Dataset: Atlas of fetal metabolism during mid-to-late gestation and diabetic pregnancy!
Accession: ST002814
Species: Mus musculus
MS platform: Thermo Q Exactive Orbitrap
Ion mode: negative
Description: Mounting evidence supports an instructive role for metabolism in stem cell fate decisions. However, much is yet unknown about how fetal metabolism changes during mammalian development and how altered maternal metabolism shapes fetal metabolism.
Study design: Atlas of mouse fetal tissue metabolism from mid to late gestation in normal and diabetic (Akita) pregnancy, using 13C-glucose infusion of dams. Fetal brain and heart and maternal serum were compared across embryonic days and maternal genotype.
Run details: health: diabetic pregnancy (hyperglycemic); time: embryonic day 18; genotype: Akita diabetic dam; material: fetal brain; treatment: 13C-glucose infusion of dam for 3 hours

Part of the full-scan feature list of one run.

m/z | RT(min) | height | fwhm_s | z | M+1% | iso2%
346.1177 | 4.37 | 1.4e5 | 32 | - | - | -
223.0381 | 4.37 | 1.3e5 | 28 | - | - | -
94.0486 | 4.37 | 1.1e5 | 28 | - | - | -
401.0810 | 4.37 | 1.1e5 | 22 | - | - | -
425.0116 | 4.37 | 1.1e5 | 41 | - | - | -
192.0663 | 4.37 | 9.8e4 | 25 | - | - | -
390.1142 | 4.37 | 9.7e4 | 22 | - | - | -
217.0341 | 4.37 | 9.1e4 | 32 | - | - | -
188.0598 | 4.37 | 6.5e4 | 25 | - | - | -
269.9782 | 4.37 | 4.1e4 | 25 | - | - | -
133.0298 | 4.37 | 3.6e4 | 38 | - | - | -
152.0338 | 4.37 | 3.3e4 | 280 | - | - | -
110.0232 | 4.37 | 3.2e4 | 60 | - | - | -
211.0075 | 4.37 | 2.9e4 | 28 | - | - | -
191.0700 | 4.37 | 2.5e4 | 25 | - | - | -
185.0804 | 4.37 | 2.4e4 | 131 | - | - | -
270.9746 | 4.42 | 1.5e5 | 32 | - | - | -
481.1922 | 4.42 | 1.5e5 | 35 | 1 | 23 | -
281.0349 | 4.42 | 1.4e5 | 35 | - | - | -
226.0822 | 4.42 | 1.0e5 | 35 | - | - | -
293.0506 | 4.42 | 9.4e4 | 22 | - | - | -
287.9889 | 4.42 | 8.2e4 | 28 | - | - | -
145.0126 | 4.42 | 6.3e4 | 44 | - | - | -
111.0228 | 4.42 | 5.8e4 | 28 | - | - | -
323.0638 | 4.42 | 4.7e4 | 19 | - | - | -
136.0268 | 4.42 | 4.6e4 | 35 | - | - | -
192.9968 | 4.42 | 4.1e4 | 35 | - | - | -
278.0694 | 4.42 | 3.6e4 | 47 | - | - | -
366.9621 | 4.42 | 3.5e4 | 16 | - | - | -
348.0673 | 4.42 | 3.3e4 | 35 | - | - | -
440.0759 | 4.42 | 3.3e4 | 19 | - | - | -
219.0126 | 4.42 | 2.9e4 | 19 | - | - | -
448.1560 | 4.42 | 2.6e4 | 19 | - | - | -
157.0116 | 4.47 | 2.0e5 | 35 | - | - | -
451.1454 | 4.47 | 1.8e5 | 16 | 1 | 24 | -
92.0362 | 4.47 | 1.7e5 | 32 | - | - | -
91.0204 | 4.47 | 1.5e5 | 32 | - | - | -
130.0693 | 4.47 | 1.5e5 | 35 | - | - | -
130.0805 | 4.47 | 1.1e5 | 16 | - | - | -
291.9951 | 4.47 | 6.2e4 | 28 | - | - | -
339.0493 | 4.47 | 6.0e4 | 16 | - | - | -
92.0372 | 4.47 | 6.0e4 | 35 | - | - | -
231.0976 | 4.47 | 4.5e4 | 35 | - | - | -
485.2808 | 4.47 | 3.2e4 | 22 | - | - | -
96.9833 | 4.47 | 2.7e4 | 185 | - | - | -
446.1763 | 4.47 | 2.6e4 | 16 | - | - | -
235.0383 | 4.47 | 2.6e4 | 19 | - | - | -
239.0389 | 4.47 | 2.3e4 | 13 | - | - | -
343.0622 | 4.47 | 2.2e4 | 41 | - | - | -
207.0762 | 4.52 | 2.1e5 | 25 | - | - | -
92.0569 | 4.52 | 1.7e5 | 19 | - | - | -
461.1508 | 4.52 | 1.4e5 | 19 | 1 | 37 | -
182.9368 | 4.52 | 1.2e5 | 32 | - | - | -
90.0494 | 4.52 | 9.1e4 | 13 | - | - | -
193.0703 | 4.52 | 6.4e4 | 32 | - | - | -
132.0900 | 4.52 | 6.0e4 | 38 | - | - | -
91.0530 | 4.52 | 5.6e4 | 13 | - | - | -
130.0653 | 4.52 | 5.1e4 | 19 | - | - | -
182.9295 | 4.52 | 4.4e4 | 41 | - | - | -
130.0923 | 4.52 | 4.1e4 | 35 | - | - | -
464.1603 | 4.52 | 4.1e4 | 19 | - | - | -
174.0757 | 4.52 | 3.7e4 | 47 | - | - | -
324.0736 | 4.52 | 3.6e4 | 25 | - | - | -
288.1068 | 4.52 | 3.4e4 | 19 | - | - | -
137.9390 | 4.52 | 2.9e4 | 255 | - | - | -
130.0764 | 4.52 | 2.6e4 | 16 | - | - | -
253.0854 | 4.52 | 1.9e4 | 97 | - | - | -
130.1030 | 4.58 | 1.2e5 | 38 | - | - | -
89.0354 | 4.58 | 1.2e5 | 16 | - | - | -
130.1260 | 4.58 | 9.2e4 | 16 | - | - | -
79.9555 | 4.58 | 7.9e4 | 50 | - | - | -
90.0294 | 4.58 | 7.7e4 | 32 | - | - | -
151.9944 | 4.58 | 6.0e4 | 10 | - | - | -
151.9802 | 4.58 | 5.4e4 | 28 | - | - | -
342.0123 | 4.58 | 5.1e4 | 19 | - | - | -
153.0004 | 4.58 | 4.4e4 | 25 | - | - | -
152.0062 | 4.58 | 3.4e4 | 19 | - | - | -
130.0941 | 4.58 | 3.1e4 | 35 | - | - | -
305.1355 | 4.58 | 3.0e4 | 25 | - | - | -
298.0227 | 4.58 | 2.7e4 | 16 | - | - | -
152.0701 | 4.58 | 2.0e4 | 103 | - | - | -
78.9939 | 4.58 | 1.9e4 | 16 | - | - | -
119.0334 | 4.63 | 2.0e5 | 56 | - | - | -
169.0162 | 4.63 | 1.6e5 | 28 | - | - | -
182.9877 | 4.63 | 1.2e5 | 35 | - | - | -
130.0809 | 4.63 | 1.1e5 | 35 | - | - | -
130.0465 | 4.63 | 1.1e5 | 31 | - | - | -
160.0964 | 4.63 | 1.1e5 | 38 | - | - | -
182.8973 | 4.63 | 1.0e5 | 44 | - | - | -
130.0817 | 4.63 | 9.7e4 | 22 | - | - | -
325.9662 | 4.63 | 7.9e4 | 19 | - | - | -
158.1171 | 4.63 | 7.7e4 | 35 | - | - | -
173.9828 | 4.63 | 5.0e4 | 22 | - | - | -
304.0514 | 4.63 | 4.5e4 | 25 | - | - | -
363.0888 | 4.63 | 4.0e4 | 22 | - | - | -
270.1008 | 4.63 | 3.7e4 | 25 | - | - | -
343.1146 | 4.63 | 2.7e4 | 19 | - | - | -
310.1286 | 4.63 | 2.3e4 | 59 | - | - | -
166.0647 | 4.63 | 2.0e4 | 138 | - | - | -
428.1687 | 4.63 | 1.7e4 | 16 | - | - | -
322.1131 | 4.68 | 1.4e5 | 31 | - | - | -
301.9994 | 4.68 | 9.9e4 | 31 | - | - | -
370.0913 | 4.68 | 7.3e4 | 19 | - | - | -
152.0208 | 4.68 | 6.0e4 | 19 | - | - | -
264.0730 | 4.68 | 5.4e4 | 22 | - | - | -
196.0715 | 4.68 | 5.4e4 | 32 | - | - | -
386.1193 | 4.68 | 4.7e4 | 28 | - | - | -
371.1115 | 4.68 | 3.4e4 | 13 | - | - | -
274.0914 | 4.68 | 2.9e4 | 16 | - | - | -
205.0891 | 4.68 | 2.8e4 | 53 | - | - | -
173.9561 | 4.68 | 2.1e4 | 37 | - | - | -
132.0472 | 4.68 | 2.0e4 | 19 | - | - | -
169.0857 | 4.68 | 1.8e4 | 25 | - | - | -
281.0981 | 4.73 | 1.9e5 | 16 | - | - | -
130.0702 | 4.73 | 1.2e5 | 31 | - | - | -
202.1072 | 4.73 | 1.0e5 | 38 | - | - | -
411.1256 | 4.73 | 7.3e4 | 31 | - | - | -
264.1080 | 4.73 | 7.2e4 | 35 | - | - | -
130.0899 | 4.73 | 7.1e4 | 38 | - | - | -
131.0828 | 4.73 | 5.4e4 | 35 | - | - | -
130.0662 | 4.73 | 5.2e4 | 25 | - | - | -
348.0900 | 4.73 | 3.4e4 | 28 | - | - | -
239.0640 | 4.73 | 2.8e4 | 25 | - | - | -
184.0967 | 4.73 | 2.6e4 | 28 | - | - | -
308.0723 | 4.73 | 1.9e4 | 16 | - | - | -
176.0551 | 4.79 | 1.4e5 | 28 | 1 | 16 | -
280.0776 | 4.79 | 1.2e5 | 19 | 1 | 24 | -
236.0038 | 4.79 | 1.2e5 | 37 | - | - | -
235.9525 | 4.79 | 6.6e4 | 34 | - | - | -
308.0799 | 4.79 | 4.6e4 | 31 | - | - | -
273.0754 | 4.79 | 3.4e4 | 19 | - | - | -
150.0157 | 4.79 | 3.0e4 | 22 | - | - | -
418.1817 | 4.79 | 2.2e4 | 43 | - | - | -
210.9848 | 4.79 | 1.9e4 | 38 | - | - | -
382.1219 | 4.79 | 1.8e4 | 12 | - | - | -
155.0083 | 4.84 | 2.2e5 | 28 | - | - | -
144.9740 | 4.84 | 5.6e4 | 75 | - | - | -
131.0439 | 4.84 | 5.4e4 | 28 | - | - | -
182.0480 | 4.84 | 4.9e4 | 25 | - | - | -
284.0815 | 4.84 | 4.0e4 | 16 | - | - | -
283.1324 | 4.84 | 3.6e4 | 25 | - | - | -
179.0654 | 4.84 | 3.1e4 | 25 | - | - | -
134.0808 | 4.84 | 2.9e4 | 25 | - | - | -
339.1216 | 4.84 | 2.6e4 | 31 | - | - | -
128.0179 | 4.84 | 2.6e4 | 22 | - | - | -
266.0885 | 4.84 | 2.5e4 | 25 | - | - | -
300.1191 | 4.84 | 2.4e4 | 12 | - | - | -
185.0917 | 4.84 | 2.3e4 | 34 | - | - | -
244.1181 | 4.84 | 2.1e4 | 34 | - | - | -
296.0724 | 4.84 | 2.0e4 | 19 | - | - | -
136.0059 | 4.84 | 1.9e4 | 16 | - | - | -
134.9716 | 4.84 | 1.8e4 | 16 | - | - | -
187.0964 | 4.84 | 1.8e4 | 19 | - | - | -
253.0491 | 4.89 | 1.5e5 | 25 | - | - | -
280.0851 | 4.89 | 1.1e5 | 31 | - | - | -
130.1245 | 4.89 | 8.9e4 | 41 | - | - | -
188.0350 | 4.89 | 8.3e4 | 19 | - | - | -
250.0671 | 4.89 | 6.8e4 | 22 | - | - | -
388.0986 | 4.89 | 6.4e4 | 15 | - | - | -
189.0868 | 4.89 | 5.4e4 | 25 | - | - | -
156.0117 | 4.89 | 5.3e4 | 28 | - | - | -
244.0308 | 4.89 | 4.7e4 | 19 | - | - | -
431.1404 | 4.89 | 4.5e4 | 19 | - | - | -
246.1086 | 4.89 | 2.9e4 | 22 | - | - | -
406.1331 | 4.89 | 2.9e4 | 19 | - | - | -
319.0757 | 4.89 | 2.9e4 | 19 | - | - | -
388.1349 | 4.89 | 2.4e4 | 19 | - | - | -
265.1202 | 4.89 | 2.3e4 | 41 | - | - | -
287.1240 | 4.89 | 2.2e4 | 25 | - | - | -
253.0304 | 4.89 | 2.2e4 | 31 | - | - | -
197.9566 | 4.89 | 1.6e4 | 37 | - | - | -
150.0380 | 4.94 | 2.0e5 | 22 | - | - | -
322.0077 | 4.94 | 1.5e5 | 25 | - | - | -
384.1511 | 4.94 | 8.4e4 | 22 | - | - | -
127.0497 | 4.94 | 5.9e4 | 25 | - | - | -
100.0389 | 4.94 | 4.2e4 | 31 | - | - | -
148.0902 | 4.94 | 4.1e4 | 18 | - | - | -
289.0546 | 4.94 | 3.7e4 | 34 | - | - | -
232.0249 | 4.94 | 2.9e4 | 19 | - | - | -
215.0914 | 4.94 | 2.7e4 | 53 | - | - | -
184.9682 | 4.94 | 2.6e4 | 37 | - | - | -
137.0260 | 4.94 | 2.2e4 | 208 | - | - | -
322.0588 | 4.94 | 2.1e4 | 15 | - | - | -
447.2080 | 4.94 | 2.1e4 | 28 | - | - | -
351.0545 | 4.94 | 2.0e4 | 15 | - | - | -
233.0769 | 4.94 | 1.9e4 | 25 | - | - | -
200.0020 | 4.94 | 1.6e4 | 19 | - | - | -
198.0534 | 4.99 | 4.8e4 | 21 | - | - | -
148.0227 | 4.99 | 4.7e4 | 22 | - | - | -
104.0338 | 4.99 | 4.2e4 | 21 | - | - | -
237.0906 | 4.99 | 3.9e4 | 128 | - | - | -
478.1590 | 4.99 | 3.8e4 | 25 | - | - | -
148.0362 | 4.99 | 3.3e4 | 22 | - | - | -
317.0993 | 4.99 | 3.1e4 | 22 | - | - | -
209.0403 | 4.99 | 2.6e4 | 15 | - | - | -
266.0622 | 4.99 | 2.6e4 | 12 | - | - | -
330.0679 | 4.99 | 2.5e4 | 19 | - | - | -
268.0696 | 4.99 | 2.4e4 | 28 | - | - | -
147.0414 | 4.99 | 2.3e4 | 15 | - | - | -
182.0114 | 4.99 | 2.2e4 | 22 | - | - | -
447.1500 | 4.99 | 2.2e4 | 12 | - | - | -
234.0972 | 4.99 | 2.1e4 | 12 | - | - | -
449.0226 | 4.99 | 1.7e4 | 12 | - | - | -
156.1014 | 4.99 | 1.5e4 | 43 | - | - | -
94.9822 | 4.99 | 1.5e4 | 40 | - | - | -
116.0338 | 5.04 | 2.0e5 | 25 | - | - | -
192.0321 | 5.04 | 1.7e5 | 53 | 1 | 12 | -
320.0099 | 5.04 | 1.0e5 | 18 | - | - | -
74.0232 | 5.04 | 1.0e5 | 25 | - | - | -
210.0428 | 5.04 | 8.7e4 | 25 | - | - | -
377.0464 | 5.04 | 5.3e4 | 15 | - | - | -
317.9942 | 5.04 | 3.6e4 | 15 | - | - | -
293.0980 | 5.04 | 3.4e4 | 12 | - | - | -
203.0895 | 5.04 | 2.7e4 | 15 | - | - | -
166.0296 | 5.04 | 2.5e4 | 125 | - | - | -
361.0363 | 5.04 | 2.3e4 | 15 | - | - | -
414.1250 | 5.04 | 2.3e4 | 18 | - | - | -
168.0265 | 5.04 | 2.3e4 | 18 | - | - | -
357.1326 | 5.04 | 1.9e4 | 15 | - | - | -
414.1691 | 5.09 | 1.9e5 | 18 | 1 | 20 | -
429.1525 | 5.09 | 8.6e4 | 18 | - | - | -
320.0611 | 5.09 | 6.8e4 | 18 | - | - | -
146.0632 | 5.09 | 5.5e4 | 22 | - | - | -
407.1709 | 5.09 | 5.4e4 | 15 | - | - | -
176.0008 | 5.09 | 5.3e4 | 25 | - | - | -
265.0562 | 5.09 | 4.6e4 | 22 | - | - | -
216.0979 | 5.09 | 4.4e4 | 22 | - | - | -
524.2492 | 5.09 | 4.0e4 | 12 | - | - | -
209.0228 | 5.09 | 3.9e4 | 15 | - | - | -
337.0873 | 5.09 | 3.8e4 | 21 | - | - | -
116.0490 | 5.09 | 3.8e4 | 28 | - | - | -
184.9511 | 5.09 | 3.7e4 | 134 | - | - | -
241.0374 | 5.09 | 3.7e4 | 22 | - | - | -
340.0694 | 5.09 | 3.1e4 | 12 | - | - | -
471.1617 | 5.09 | 2.7e4 | 12 | - | - | -
112.0388 | 5.09 | 1.2e4 | 37 | - | - | -
338.0718 | 5.15 | 1.6e5 | 18 | - | - | -
183.0290 | 5.15 | 1.1e5 | 25 | - | - | -
154.0494 | 5.15 | 6.0e4 | 28 | - | - | -
230.1024 | 5.15 | 5.5e4 | 25 | - | - | -
125.0049 | 5.15 | 4.4e4 | 22 | - | - | -
185.0269 | 5.15 | 4.2e4 | 106 | - | - | -
336.0563 | 5.15 | 3.9e4 | 15 | - | - | -
125.0271 | 5.15 | 3.7e4 | 16 | - | - | -
206.0762 | 5.15 | 3.2e4 | 19 | - | - | -
142.0647 | 5.15 | 3.0e4 | 22 | - | - | -
340.1294 | 5.15 | 2.8e4 | 12 | - | - | -
124.9850 | 5.15 | 2.8e4 | 19 | - | - | -
185.0205 | 5.15 | 2.2e4 | 12 | - | - | -
264.0869 | 5.15 | 1.7e4 | 16 | - | - | -
425.1081 | 5.20 | 1.3e5 | 22 | - | - | -
298.9553 | 5.20 | 1.2e5 | 19 | - | - | -
467.1167 | 5.20 | 1.1e5 | 19 | - | - | -
99.0072 | 5.20 | 7.3e4 | 56 | - | - | -
184.9666 | 5.20 | 6.5e4 | 37 | - | - | -
315.0379 | 5.20 | 5.4e4 | 19 | - | - | -
387.1160 | 5.20 | 5.2e4 | 19 | - | - | -
203.0488 | 5.20 | 4.3e4 | 28 | - | - | -
126.9035 | 5.20 | 4.0e4 | 25 | - | - | -
417.1266 | 5.20 | 3.2e4 | 22 | - | - | -
204.0787 | 5.20 | 2.8e4 | 25 | - | - | -
125.9893 | 5.20 | 2.7e4 | 19 | - | - | -
316.1154 | 5.20 | 2.7e4 | 16 | - | - | -
368.0717 | 5.20 | 2.2e4 | 12 | - | - | -
369.0596 | 5.25 | 1.9e5 | 22 | - | - | -
137.0341 | 5.25 | 1.2e5 | 28 | - | - | -
403.1107 | 5.25 | 9.0e4 | 22 | - | - | -
347.0168 | 5.25 | 7.6e4 | 22 | - | - | -
199.0568 | 5.25 | 6.5e4 | 25 | - | - | -
344.0740 | 5.25 | 6.5e4 | 16 | - | - | -
346.0897 | 5.25 | 6.3e4 | 16 | - | - | -
199.0743 | 5.25 | 6.2e4 | 31 | - | - | -
299.0068 | 5.25 | 4.8e4 | 22 | - | - | -
184.9323 | 5.25 | 4.5e4 | 97 | - | - | -
182.9809 | 5.25 | 3.9e4 | 31 | - | - | -
336.0770 | 5.25 | 3.8e4 | 22 | - | - | -
94.9914 | 5.25 | 2.9e4 | 50 | - | - | -
348.0957 | 5.25 | 2.7e4 | 12 | - | - | -
404.1658 | 5.25 | 2.7e4 | 47 | - | - | -
316.0328 | 5.25 | 2.2e4 | 19 | - | - | -
242.0423 | 5.25 | 2.1e4 | 31 | - | - | -
146.9717 | 5.25 | 1.9e4 | 16 | - | - | -
124.9934 | 5.25 | 1.8e4 | 19 | - | - | -
221.1171 | 5.25 | 1.6e4 | 40 | - | - | -
182.9897 | 5.30 | 1.5e5 | 28 | - | - | -
198.9628 | 5.30 | 1.3e5 | 34 | - | - | -
373.0527 | 5.30 | 1.2e5 | 41 | - | - | -
199.0240 | 5.30 | 9.2e4 | 28 | - | - | -
121.0491 | 5.30 | 8.9e4 | 25 | - | - | -
155.0446 | 5.30 | 7.7e4 | 37 | - | - | -
422.1422 | 5.30 | 6.8e4 | 25 | - | - | -
302.0141 | 5.30 | 6.8e4 | 31 | - | - | -
259.1292 | 5.30 | 6.2e4 | 37 | - | - | -
337.0792 | 5.30 | 5.2e4 | 19 | - | - | -
199.0213 | 5.30 | 4.6e4 | 22 | - | - | -
180.0321 | 5.30 | 4.0e4 | 25 | - | - | -
446.1666 | 5.30 | 2.7e4 | 16 | - | - | -
293.1134 | 5.30 | 2.6e4 | 22 | - | - | -
437.1678 | 5.30 | 2.3e4 | 22 | - | - | -
536.1274 | 5.30 | 2.2e4 | 13 | - | - | -
458.9647 | 5.30 | 2.1e4 | 25 | - | - | -
547.0614 | 5.30 | 1.9e4 | 13 | - | - | -
514.0972 | 5.30 | 1.8e4 | 25 | - | - | -
407.0671 | 5.35 | 1.6e5 | 22 | - | - | -
182.9554 | 5.35 | 1.2e5 | 239 | - | - | -
380.9875 | 5.35 | 1.1e5 | 34 | - | - | -
80.9728 | 5.35 | 1.0e5 | 16 | - | - | -
182.9918 | 5.35 | 9.7e4 | 16 | - | - | -
298.9626 | 5.35 | 7.7e4 | 18 | - | - | -
115.0021 | 5.35 | 7.6e4 | 46 | - | - | -
265.0087 | 5.35 | 7.0e4 | 34 | - | - | -
610.1683 | 5.35 | 6.6e4 | 22 | - | - | -
477.0583 | 5.35 | 6.4e4 | 15 | - | - | -
409.0738 | 5.35 | 5.3e4 | 25 | - | - | -
182.9468 | 5.35 | 5.0e4 | 50 | - | - | -
379.0143 | 5.35 | 4.9e4 | 53 | - | - | -
406.0714 | 5.35 | 4.8e4 | 22 | - | - | -
78.9571 | 5.35 | 3.9e4 | 28 | - | - | -
393.1154 | 5.35 | 3.9e4 | 25 | - | - | -
429.0487 | 5.35 | 3.6e4 | 25 | - | - | -
261.0111 | 5.35 | 3.3e4 | 31 | - | - | -
184.9532 | 5.35 | 3.0e4 | 87 | - | - | -
254.9943 | 5.35 | 2.4e4 | 25 | - | - | -
277.0141 | 5.35 | 2.3e4 | 19 | - | - | -
511.0408 | 5.35 | 2.1e4 | 13 | - | - | -
175.0603 | 5.35 | 1.8e4 | 22 | - | - | -
127.0386 | 5.35 | 1.4e4 | 31 | - | - | -
390.0790 | 5.41 | 2.2e5 | 34 | 1 | 17 | 11
621.1080 | 5.41 | 1.4e5 | 18 | 1 | 25 | -
442.1218 | 5.41 | 1.3e5 | 25 | 1 | 14 | -
225.0329 | 5.41 | 9.9e4 | 31 | - | - | -
199.0182 | 5.41 | 9.8e4 | 22 | - | - | -
198.9593 | 5.41 | 8.2e4 | 34 | - | - | -
199.0487 | 5.41 | 7.9e4 | 31 | - | - | -
110.0344 | 5.41 | 7.6e4 | 31 | - | - | -
222.0970 | 5.41 | 7.4e4 | 40 | - | - | -
503.0546 | 5.41 | 6.8e4 | 25 | - | - | -
450.9787 | 5.41 | 5.9e4 | 34 | - | - | -
199.0515 | 5.41 | 5.4e4 | 25 | - | - | -
632.1502 | 5.41 | 5.2e4 | 22 | - | - | -
443.0455 | 5.41 | 4.9e4 | 25 | - | - | -
236.9924 | 5.41 | 4.5e4 | 28 | - | - | -
643.0898 | 5.41 | 4.4e4 | 22 | - | - | -
437.0380 | 5.41 | 4.0e4 | 22 | - | - | -
629.0927 | 5.41 | 3.1e4 | 15 | - | - | -
243.0743 | 5.41 | 2.4e4 | 25 | - | - | -
129.0120 | 5.41 | 2.3e4 | 15 | - | - | -
210.0794 | 5.41 | 1.8e4 | 109 | - | - | -
168.0570 | 5.41 | 1.8e4 | 38 | - | - | -
199.0666 | 5.46 | 2.3e5 | 22 | - | - | -
381.0298 | 5.46 | 2.0e5 | 50 | 1 | 17 | -
146.0807 | 5.46 | 1.4e5 | 28 | - | - | -
191.0476 | 5.46 | 9.5e4 | 50 | - | - | -
199.0441 | 5.46 | 9.3e4 | 37 | - | - | -
163.0598 | 5.46 | 7.6e4 | 50 | - | - | -
399.0495 | 5.46 | 7.3e4 | 25 | - | - | -
381.0660 | 5.46 | 3.5e4 | 31 | - | - | -
109.0391 | 5.46 | 3.0e4 | 28 | - | - | -
297.0136 | 5.46 | 2.8e4 | 22 | - | - | -
398.0529 | 5.46 | 2.5e4 | 12 | - | - | -
224.0367 | 5.46 | 2.4e4 | 25 | - | - | -
603.0137 | 5.46 | 2.0e4 | 18 | - | - | -
200.0018 | 5.46 | 1.7e4 | 40 | - | - | -
183.1014 | 5.46 | 1.3e4 | 25 | - | - | -
191.0877 | 5.51 | 1.2e5 | 22 | - | - | -
391.0317 | 5.51 | 1.1e5 | 19 | - | - | -
420.1262 | 5.51 | 9.9e4 | 37 | - | - | -
116.1031 | 5.51 | 7.5e4 | 22 | - | - | -
129.0572 | 5.51 | 5.9e4 | 37 | - | - | -
264.0593 | 5.51 | 5.7e4 | 34 | - | - | -
359.0740 | 5.51 | 5.2e4 | 22 | - | - | -
373.1003 | 5.51 | 4.7e4 | 22 | - | - | -
413.0453 | 5.51 | 4.5e4 | 25 | - | - | -
158.0205 | 5.51 | 3.2e4 | 25 | - | - | -
402.1059 | 5.51 | 3.1e4 | 38 | - | - | -
261.0054 | 5.51 | 2.9e4 | 28 | - | - | -
379.9909 | 5.51 | 2.8e4 | 34 | - | - | -
464.1034 | 5.51 | 2.7e4 | 22 | - | - | -
160.0237 | 5.51 | 1.6e4 | 18 | - | - | -
171.0649 | 5.56 | 1.4e5 | 38 | 1 | 11 | -
116.0668 | 5.56 | 6.8e4 | 19 | - | - | -
116.0368 | 5.56 | 6.6e4 | 28 | - | - | -
116.0830 | 5.56 | 6.4e4 | 16 | - | - | -
277.0239 | 5.56 | 5.0e4 | 25 | - | - | -
128.9788 | 5.56 | 4.7e4 | 40 | - | - | -
148.0615 | 5.56 | 4.6e4 | 22 | - | - | -
129.0128 | 5.56 | 4.1e4 | 40 | - | - | -
411.0295 | 5.56 | 3.4e4 | 37 | - | - | -
453.1644 | 5.56 | 3.1e4 | 31 | - | - | -
116.0867 | 5.56 | 2.9e4 | 22 | - | - | -
217.0148 | 5.56 | 2.5e4 | 37 | - | - | -
127.0749 | 5.56 | 2.5e4 | 128 | - | - | -
390.0353 | 5.56 | 2.5e4 | 12 | - | - | -
451.0916 | 5.56 | 2.4e4 | 16 | - | - | -
395.0344 | 5.56 | 2.2e4 | 28 | - | - | -
116.0782 | 5.56 | 2.2e4 | 34 | - | - | -
166.0456 | 5.56 | 1.8e4 | 68 | - | - | -
190.9892 | 5.61 | 1.4e5 | 25 | - | - | -
435.0877 | 5.61 | 1.1e5 | 31 | - | - | -
191.0275 | 5.61 | 1.0e5 | 47 | - | - | -
